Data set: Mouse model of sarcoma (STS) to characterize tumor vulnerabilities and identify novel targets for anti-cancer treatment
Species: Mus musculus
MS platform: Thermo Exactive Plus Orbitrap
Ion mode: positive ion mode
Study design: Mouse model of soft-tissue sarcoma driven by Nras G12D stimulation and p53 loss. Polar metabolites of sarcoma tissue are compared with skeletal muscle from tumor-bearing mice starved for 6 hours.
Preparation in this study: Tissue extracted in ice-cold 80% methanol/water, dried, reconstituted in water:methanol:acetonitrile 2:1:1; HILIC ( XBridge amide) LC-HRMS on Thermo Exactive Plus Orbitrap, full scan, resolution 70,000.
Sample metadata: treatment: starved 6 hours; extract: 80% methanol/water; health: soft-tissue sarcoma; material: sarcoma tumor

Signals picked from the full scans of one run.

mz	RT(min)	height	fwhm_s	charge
751.596	7.28	1.0e6	6	1
634.594	7.28	9.0e5	6	1
123.044	7.28	8.7e5	8	-
876.611	7.28	8.7e5	6	1
690.087	7.28	8.4e5	7	2
563.574	7.28	7.8e5	6	1
630.072	7.28	6.3e5	8	1
398.034	7.28	6.2e5	10	-
119.049	7.28	5.5e5	8	-
74.097	7.30	7.8e6	7	1
387.036	7.30	1.0e6	10	2
395.025	7.30	8.4e5	10	2
270.010	7.30	6.9e5	10	-
398.021	7.30	6.9e5	10	1
126.036	7.30	5.9e5	7	-
72.081	7.32	7.9e6	5	1
243.101	7.32	2.5e6	6	1
493.131	7.32	7.9e5	6	1
413.998	7.32	5.8e5	13	1
288.984	7.32	5.6e5	13	-
262.165	7.34	4.1e6	7	1
98.975	7.34	2.7e6	5	-
104.071	7.34	1.1e6	7	-
189.018	7.34	1.0e6	7	1
204.995	7.34	6.2e5	14	-
163.969	7.34	6.0e5	7	-
124.025	7.36	2.8e6	5	-
72.081	7.38	5.3e6	6	-
174.149	7.38	1.3e6	7	1
204.123	7.39	3.3e8	7	1
116.071	7.39	5.8e7	7	1
407.239	7.39	3.3e6	5	1
117.074	7.39	3.2e6	7	1
226.105	7.39	1.7e6	6	1
205.121	7.39	1.3e6	7	-
214.039	7.39	8.0e5	6	-
144.102	7.39	6.6e5	7	-
145.050	7.39	6.3e5	7	-
198.062	7.39	5.5e5	6	-
98.975	7.41	3.8e6	5	-
70.065	7.41	3.0e6	7	1
124.024	7.41	2.8e6	12	1
432.271	7.41	2.3e6	5	1
130.086	7.41	2.1e6	7	1
142.035	7.41	1.9e6	7	-
198.098	7.41	6.1e5	10	-
457.302	7.43	2.6e6	5	1
229.155	7.45	1.4e8	7	1
251.137	7.45	1.1e6	7	1
230.152	7.45	1.1e6	6	-
98.975	7.47	4.1e6	10	1
205.068	7.47	2.7e6	6	1
263.061	7.47	8.1e5	8	1
203.053	7.49	1.9e7	6	1
140.002	7.49	2.9e6	16	1
165.051	7.49	1.9e6	16	1
219.027	7.49	1.8e6	6	1
279.039	7.49	7.9e5	8	1
383.116	7.49	6.8e5	6	1
248.149	7.52	1.2e7	6	1
241.155	7.52	7.3e6	7	1
142.035	7.52	2.3e6	9	1
332.164	7.52	8.0e5	7	1
127.098	7.52	7.4e5	10	1
158.013	7.52	6.8e5	14	1
252.078	7.54	4.9e6	5	-
268.052	7.54	3.5e6	5	1
306.076	7.54	7.8e5	6	1
118.086	7.56	8.3e6	19	-
88.076	7.56	6.3e6	4	1
459.185	7.56	1.2e6	5	-
241.011	7.56	1.0e6	7	1
104.071	7.56	5.9e5	8	1
230.096	7.58	3.0e7	6	1
186.106	7.58	3.1e6	6	1
98.984	7.58	2.1e6	4	-
262.129	7.58	1.0e6	5	-
215.139	7.58	7.0e5	14	1
183.044	7.58	6.0e5	8	-
305.098	7.58	5.5e5	5	-
560.079	7.60	3.5e6	5	1
370.052	7.60	6.7e5	6	1
348.070	7.62	6.1e7	7	1
98.984	7.62	1.4e7	3	-
88.076	7.62	1.2e7	7	1
198.124	7.62	2.5e6	6	1
136.062	7.62	2.0e6	7	1
695.133	7.62	1.2e6	5	-
608.089	7.62	1.2e6	6	1
204.087	7.62	6.5e5	6	-
154.134	7.62	5.5e5	6	-
173.021	7.64	8.2e6	7	1
248.113	7.64	3.3e6	5	1
143.082	7.64	1.2e6	6	1
90.055	7.64	8.0e5	7	-
655.155	7.64	7.2e5	5	-
241.049	7.64	6.1e5	5	-
308.091	7.66	1.0e8	5	1
148.061	7.66	8.7e7	6	1
130.050	7.66	2.5e7	5	-
